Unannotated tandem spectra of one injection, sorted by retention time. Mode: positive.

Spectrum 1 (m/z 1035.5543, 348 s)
strong (>30%): 507.1312 1035.5531
medium (5-30%): 116.9848 123.1150 192.9267 245.0658 279.0460 283.0695 283.1098 288.0191 303.0851 305.1739 331.0971 349.1047 351.1295 391.1180 394.7246 427.1241 433.0412 442.4139 445.1218 446.1378 494.2968 508.1198 508.8226 517.7291 525.1400 546.5637 577.0460 590.0422 647.0322 691.8332 839.5837 886.3940 1005.0001 1030.3983

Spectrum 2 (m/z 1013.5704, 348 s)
strong (>30%): 423.3577 424.3654
medium (5-30%): 141.0164 147.0645 163.0616 177.0375 203.1716 229.1912 257.2262 323.1003 405.3531 406.3604 425.3667 581.3894 582.3935 599.3914 675.4811 687.4377 705.4589 867.5297 868.5204 1013.5731
weak (<5%): 85.0276 131.0306 133.1003 163.1468 177.1626 189.1636 215.1755 216.1846 269.0699 365.3114 511.4056 600.3875 706.4822 849.5054

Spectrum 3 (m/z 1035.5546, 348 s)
strong (>30%): 1035.5521
medium (5-30%): 135.0075 169.0976 181.0131 184.0776 215.0862 251.9293 273.0552 321.8947 331.1119 337.1860 340.1607 346.9781 353.1902 355.1534 379.0891 391.1129 415.1208 418.4991 445.1317 489.1184 502.2530 507.1266 508.1339 594.9969 621.3304 685.3221 700.4706 713.2968 777.1135 786.2943 831.0224 913.2571 982.6098 993.0542 1017.2901

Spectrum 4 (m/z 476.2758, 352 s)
strong (>30%): 433.2294 476.2766
medium (5-30%): 137.0988 155.1042 158.9959 163.0429 195.0018 201.1602 204.1440 206.1263 206.1626 211.0518 225.1292 241.1841 241.2366 283.1338 304.9202 313.2785 314.2750 335.2088 339.2878 415.2219 415.3123 416.1774 424.0270 425.3382 431.4022 432.2420 433.1411 434.1841 434.2353 439.9832 445.1848 452.2084 458.3208 459.2375

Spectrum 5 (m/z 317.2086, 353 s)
strong (>30%): 298.3076 317.2067
medium (5-30%): 102.0958 120.0846 128.1503 149.0582 166.0753 173.0201 173.1304 199.1407 212.0537 225.9866 240.9379 250.9411 255.2885 261.9551 272.0793 280.2999 293.0591 294.0681 299.3158 315.1826 315.2293

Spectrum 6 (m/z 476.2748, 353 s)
strong (>30%): 433.2302 476.2796
medium (5-30%): 95.0879 120.9661 165.0686 165.0887 232.9650 301.2137 313.2708 337.2726 339.2836 348.1627 364.1890 397.3164 399.6676 415.1378 415.2202 425.3355 434.2395 471.9827
weak (<5%): 96.0711 129.0601 177.0896 192.9483 228.1050 228.9735 243.0746 245.1519 329.2600 366.3321 378.1450 380.1802 380.9013 433.1307 448.4852 455.7234

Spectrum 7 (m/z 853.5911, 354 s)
strong (>30%): 853.5850
medium (5-30%): 175.1282 297.1839 348.0314 411.0063 444.1955 498.2573 523.0101 664.8786 767.2361 805.4409 811.9756 834.0629
weak (<5%): 99.9902 126.0546 162.9952 215.0500 217.1340 228.8961 292.9106 317.0551 363.1465 385.2865 395.0333 412.1682 543.9785 563.3315 591.5193 693.2850 704.3816 707.2142 742.2493 792.0635 837.6387 850.6340 852.0485

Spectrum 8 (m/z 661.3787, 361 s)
strong (>30%): 661.3799
medium (5-30%): 92.0643 98.1071 121.0921 126.0509 165.0173 183.1056 212.9115 220.0675 224.0988 229.1514 234.0998 301.0707 399.2679 418.6591 445.0124 452.9731 461.2039 471.3356 483.6753 483.7133 490.2255 495.2755 523.4568 530.0425 571.3214 576.1148 586.1065 611.1166 611.9966 612.4538 617.1508 618.2855 624.1631 624.4628 626.0150

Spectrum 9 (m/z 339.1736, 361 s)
strong (>30%): 337.1051
medium (5-30%): 81.0051 134.9239 147.0801 155.1134 173.1283 174.9855 180.0914 180.9585 198.9574 229.0328 236.1671 236.2255 242.9780 293.0400 293.8901 301.1291 319.3093 337.3484 337.6686
weak (<5%): 135.1164 179.0020 192.9844

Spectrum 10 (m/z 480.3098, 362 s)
strong (>30%): 339.2897 480.3068
medium (5-30%): 99.0476 109.1002 111.0788 113.0954 121.1082 142.0266 192.8886 203.1018 205.1068 206.9232 225.1262 241.2170 259.1555 276.0764 299.2163 308.2906 310.3067 340.2852 379.1641 403.7360 419.2565 439.2487 440.2322 442.3450 443.3574 456.0232 462.1679 462.2465 462.2919 469.1114 477.2682 478.2854
weak (<5%): 176.0296 254.0217

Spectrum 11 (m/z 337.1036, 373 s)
strong (>30%): 337.1048
medium (5-30%): 81.0764 82.9493 109.0937 114.9527 175.1538 180.1079 197.0507 199.0571 201.0222 226.1401 242.1400 248.1532 249.0853 275.1010 310.8638 319.1330 319.3184 320.3062 333.8707 334.2123 335.2043 335.2578

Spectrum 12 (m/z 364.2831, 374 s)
strong (>30%): 364.2812
medium (5-30%): 165.0738 180.1276 184.0739 190.9693 224.1231 308.1759 318.1101 333.2715 342.6896 350.3409 359.2455
weak (<5%): 149.0069 154.9378 225.2047 264.9464 265.0275 291.8282 300.1754 303.9267 319.1597 339.2125 345.3322 346.3331 358.2185 362.1808

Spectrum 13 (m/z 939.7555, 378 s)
strong (>30%): 339.2195 357.2297 639.4883 640.4910
medium (5-30%): 321.2093 340.2222 345.2372 358.2336 375.2414 641.4940
weak (<5%): 376.2448

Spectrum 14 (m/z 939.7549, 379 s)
strong (>30%): 339.2192 357.2305 639.4882 640.4922
medium (5-30%): 321.2080 340.2238 345.2358 358.2335 375.2413 641.4971
weak (<5%): 322.2123 376.2473 642.4953

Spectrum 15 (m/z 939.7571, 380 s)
strong (>30%): 339.2210 357.2293 639.4893 640.4908
medium (5-30%): 321.2099 340.2244 345.2391 358.2345 375.2398 641.4908
weak (<5%): 323.2545 376.2445 639.2847

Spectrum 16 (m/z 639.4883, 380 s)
strong (>30%): 339.2193 357.2310 375.2401 639.4866
medium (5-30%): 321.2097 340.2243 358.2319 359.2279
weak (<5%): 115.0791 136.9265 141.0601 165.0866 203.1525 205.0893 206.9694 236.0297 245.1491 253.1130 269.1594 286.0429 296.2784 323.1675 337.1071 337.1805 341.2068 343.2101 344.7158 347.1271 357.2746 376.2361 377.2533 423.5117 429.7406 430.7847 464.3486 495.4520

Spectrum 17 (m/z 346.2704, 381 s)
strong (>30%): 346.2705
weak (<5%): 136.0648 175.1531 176.1176 201.1603 204.0954 215.1058 224.1876 269.0724 274.9389 284.1721 299.2610 305.2021 308.3011 313.0030 324.9108 326.3177 326.3629 327.2511 327.7950 328.9804 329.3290 330.7888 335.7446

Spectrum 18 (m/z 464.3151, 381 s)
strong (>30%): 292.2935 464.3126
medium (5-30%): 79.0564 80.9480 107.0754 133.0339 133.0679 136.9283 140.0670 155.0058 161.9619 183.0405 198.0537 208.0359 214.1662 217.1186 225.1550 261.0272 285.1700 293.2941 311.3090 317.1076 327.2809 345.0349 361.2298 368.2455 376.2371 430.8003 446.2894 446.3442 453.1697 462.3887
weak (<5%): 215.9927 308.2684 385.3178 407.4367

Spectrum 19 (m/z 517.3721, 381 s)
strong (>30%): 517.3679
medium (5-30%): 136.0830 171.0030 180.0805 182.0500 184.0729 189.0191 195.0082 212.9797 252.1144 296.1823 339.1727 357.2213 364.6912 375.2689 422.1439 445.2615 446.3422 449.2616 463.5188 467.5283 495.1121 504.3718 515.2999 515.3309
weak (<5%): 147.1149 212.2068 214.0707 237.1681 333.1623 357.2842 429.2206 452.7516 473.1989 474.2594 504.3463

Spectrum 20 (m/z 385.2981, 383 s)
strong (>30%): 108.0298 118.9204 121.0976 130.0471 131.0907 135.1160 148.0580 171.1713 190.9580 193.0990 203.1752 215.1777 248.8977 258.0583 285.1693 289.0917 291.1761 307.1737 311.2771 315.9138 317.1117 321.3286 322.1275 325.1412 330.8947 332.2241 335.0337 339.1708 341.1115 346.2449 358.0500 362.1127 366.7623 367.2966 373.2203 383.3242

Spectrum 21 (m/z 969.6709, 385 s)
strong (>30%): 969.6654
medium (5-30%): 85.0333 140.0667 184.0731 195.9449 216.9849 262.9084 306.1146 311.1489 324.3167 396.9524 414.8141 428.7035 481.2551 501.7441 505.3154 543.3721 585.3628 616.9426 636.3552 690.2559 692.9993 700.9925 745.1700 755.4509 756.1337 762.3040 764.9318 811.1215 900.5271 906.9838 915.5697 916.2118 933.2336 935.4039 967.6319

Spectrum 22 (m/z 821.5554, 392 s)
strong (>30%): 821.5568
medium (5-30%): 184.0714 413.2704 431.2813 432.2805 802.6181 819.5012
weak (<5%): 126.0573 147.1146 172.1152 214.0696 251.2050 266.8831 283.0195 298.8451 337.1000 339.2645 340.3228 358.7953 365.1364 370.1653 379.2191 393.1632 413.2228 431.7825 453.8597 491.2363 524.2194 537.2540 566.9708 581.3294 590.3134 685.8554 722.7407 812.3740 817.2411

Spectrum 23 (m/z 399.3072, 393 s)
strong (>30%): 399.3069
medium (5-30%): 85.0331 86.0974 115.9562 120.9936 133.9094 133.9721 147.1148 172.9514 183.0913 195.0705 196.9873 202.0404 213.0511 247.2009 257.2698 278.1417 283.8557 304.8284 311.9283 335.9861 337.2541 343.1337 355.2056 356.9525 366.9930 375.0334 379.2086 387.0092 392.2491 397.2788 397.3203
weak (<5%): 117.9589 131.9753 288.8749 290.0221

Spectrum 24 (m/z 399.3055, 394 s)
strong (>30%): 399.3080
medium (5-30%): 317.1992 333.3242 339.2566 356.9329 376.9929 378.9841 387.0175 397.3210 397.3600
weak (<5%): 82.9458 85.0296 117.9580 124.9970 133.9696 149.0965 184.0714 188.9234 201.0913 224.9770 235.0310 268.1323 297.2392 299.1949 304.9674 309.0085 335.2047 337.2002 350.9012 352.3567 360.0200 365.3184 366.9951 367.7919 379.2621 379.9796

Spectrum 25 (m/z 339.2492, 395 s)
strong (>30%): 337.1022 339.2490
medium (5-30%): 81.0730 99.0833 116.9273 134.1034 151.0747 175.1095 183.9775 187.0639 217.1446 237.0249 237.2246 293.1587 293.2055 294.2168 295.1322 295.2173 296.9085 298.1585 303.0830 316.1401 317.2428 320.1307 324.2862 328.2029 333.3858
weak (<5%): 80.9482 107.0858 188.8826 224.0359 270.1263 287.1097 294.1849 316.0893 337.0153

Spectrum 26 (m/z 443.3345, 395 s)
strong (>30%): 443.3343
medium (5-30%): 83.0884 123.0758 176.9760 199.1332 203.1364 317.1984 401.2229
weak (<5%): 131.0142 146.0747 149.0566 155.0100 172.9388 177.0506 199.1032 220.1202 229.0449 262.0195 285.2600 286.2374 299.2878 315.2297 339.2013 354.3176 356.2434 358.2838 373.2083 383.6818 393.0284 395.3268 400.2486 402.0238 402.2174 416.9822 428.3513 441.2902

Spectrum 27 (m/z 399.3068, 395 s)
strong (>30%): 399.3099
medium (5-30%): 93.0711 164.9881 220.0027 299.1873 310.2704 317.1989 377.0083
weak (<5%): 85.0293 97.0648 123.0679 130.0470 151.9883 173.1230 184.0703 197.1272 213.8577 216.9767 258.0351 261.2177 269.7015 278.2176 283.2689 297.2314 318.2035 334.2039 335.1812 356.2155 356.9969 357.9820 366.2463 367.7237 369.2833 372.1881 374.2303 380.1964

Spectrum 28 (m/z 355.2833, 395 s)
strong (>30%): 355.2803
medium (5-30%): 85.1037 90.9759 93.0505 118.9085 120.0669 141.1093 149.1069 167.1893 206.1100 261.2234 291.2071 295.2528 302.1957 317.2002 331.2970 336.2480 336.3116 337.3063 352.0621 353.6924
weak (<5%): 331.2239 338.3370

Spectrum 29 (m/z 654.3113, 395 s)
strong (>30%): 339.2472
medium (5-30%): 93.0695 128.9520 131.0501 147.1187 152.1078 211.0619 219.0213 229.0768 284.0075 317.0737 337.0971 338.2336 340.2479 370.3531 374.0553 381.0059 409.3404 445.6542 445.9543 474.2215 487.7942 497.1975 507.2522 510.4436 535.4722 547.1897 559.2822 559.4774 576.8837 579.0506 592.2925 601.1502 610.2129 645.1133 651.3230

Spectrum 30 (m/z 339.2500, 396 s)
strong (>30%): 337.1018 339.2495
medium (5-30%): 95.0870 113.0741 125.0136 134.1077 147.1177 177.1342 196.0031 212.9139 221.1550 247.9272 258.1584 280.2589 281.2643 293.2111 322.2805
weak (<5%): 276.0040 297.0142 308.9095

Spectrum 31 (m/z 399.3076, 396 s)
strong (>30%): 399.3096
medium (5-30%): 118.0594 331.9558 339.6682 373.2375
weak (<5%): 82.0763 85.0665 107.0851 137.1302 153.0188 172.0808 184.0673 205.9664 228.9045 268.9832 279.2327 296.3246 301.0294 303.0461 309.0352 309.1348 317.1942 326.1950 330.8374 332.2465 335.2107 339.2499 355.0643 358.0404 366.9992 375.2395 378.0103 379.7526 383.3421 397.3593

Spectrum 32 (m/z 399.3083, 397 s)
strong (>30%): 399.3095
medium (5-30%): 81.0728 184.0723 315.1927 351.9329 361.9113 363.3194 379.9212 380.2685
weak (<5%): 83.0867 88.0255 115.9596 116.9727 117.9953 133.9702 136.0435 149.1333 163.1153 170.9689 195.1336 223.9293 239.2368 247.0588 255.9955 272.1499 310.3038 317.1752 337.1571 351.0149 354.1975 356.9319 373.2296 376.9534 381.1070 393.9648 397.3123

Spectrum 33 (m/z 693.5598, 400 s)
strong (>30%): 552.5341 553.5358
medium (5-30%): 184.0704 326.3017 523.4635 550.5244 552.4529 554.5433 693.5587
weak (<5%): 95.0876 135.1185 169.0993 185.0736 206.8614 284.2968 322.3080 337.0958 371.2382 459.2939 488.8442 491.1140 500.2034 517.5085 534.5184 535.5276 552.4225 556.7889 563.3417 589.0823 611.3323 615.4812 672.2998 688.3649 690.5634 691.4156 691.5173

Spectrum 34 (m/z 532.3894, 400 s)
strong (>30%): 532.3896
medium (5-30%): 132.0408 132.0806 163.0896 180.0972 265.9361 266.8497 282.0934 286.0280 288.2086 291.2262 303.1546 324.9206 338.0801 349.1778 351.1786 378.1738 399.7055 415.6843 431.1204 439.2394 448.2812 475.1667 486.0160 491.2320 529.4286 530.4283 530.8890

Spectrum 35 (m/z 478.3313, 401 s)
strong (>30%): 139.0996 184.0740 205.1934 235.0744 265.1975 283.1386 306.2843 319.1118 341.2994 350.3309 391.1990 420.2505 428.0133 436.2596 445.7185 461.3107 464.3154 475.2818 476.2200
medium (5-30%): 95.0845 104.1102 155.0119 160.9976 228.9795 253.1603 291.1838 310.3134 318.1022 339.2801 343.2425 377.3181 390.2018 390.6662 419.2273 421.2062 476.2950

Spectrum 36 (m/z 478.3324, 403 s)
strong (>30%): 478.3278
medium (5-30%): 88.0407 123.0749 123.1134 133.0927 139.0368 155.0046 158.9578 199.1358 206.9288 249.0687 259.0898 263.2733 267.2702 283.1787 290.0907 302.2339 306.2391 306.3053 307.3214 324.3180 325.3163 331.2061 337.2001 341.2852 349.1321 390.2097 390.2677 404.2847 414.5086 431.1380 434.2628 435.2585 454.5522 460.3099 461.2888

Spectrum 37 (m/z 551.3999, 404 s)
strong (>30%): 337.1976 355.2165 374.2563 374.7577
medium (5-30%): 102.0534 123.1180 130.9978 149.0136 161.0312 166.0844 180.0698 206.1207 263.2319 308.7075 315.2302 336.1798 337.1532 337.2788 338.2110 374.1195 374.1896 375.2572 377.2590 380.7720 398.7591 411.2038 434.2253 479.3257 480.2908 496.1584 547.9932 548.3036 548.3981 549.3615 549.4846 551.3929

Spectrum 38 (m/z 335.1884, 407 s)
strong (>30%): 141.0960 182.9926 211.2044 241.1349 249.1448 266.1448 269.1196 273.1400 273.7086 290.8987 297.9027 301.6805 303.1811 306.2036 315.6904 317.1736 331.1670 333.1395 333.2804 333.3230 335.1859

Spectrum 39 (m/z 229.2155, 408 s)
strong (>30%): 103.0761 229.2134
medium (5-30%): 75.0460 83.0763 83.0918 85.1019 101.0620 118.9448 128.1164 145.1229 149.1201 207.0179 209.1868 216.0551 221.1510

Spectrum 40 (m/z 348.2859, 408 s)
strong (>30%): 303.1835 348.2860
medium (5-30%): 161.0636 165.0498 184.0670 203.0883 247.2076 267.1499 283.3351 285.1693 285.7478 286.1763 287.1462 294.1810 301.0294 304.1914 307.7260 321.0942 321.2005
weak (<5%): 346.1055

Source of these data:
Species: Homo sapiens
Instrument: impact
Preparation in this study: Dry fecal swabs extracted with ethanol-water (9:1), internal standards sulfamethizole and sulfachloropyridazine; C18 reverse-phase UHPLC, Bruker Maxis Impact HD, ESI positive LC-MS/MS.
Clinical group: healthy
Time: day 12
Method: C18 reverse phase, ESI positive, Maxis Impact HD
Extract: ethanol-water (9:1)
Material: feces
Data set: Malawi Legume Study
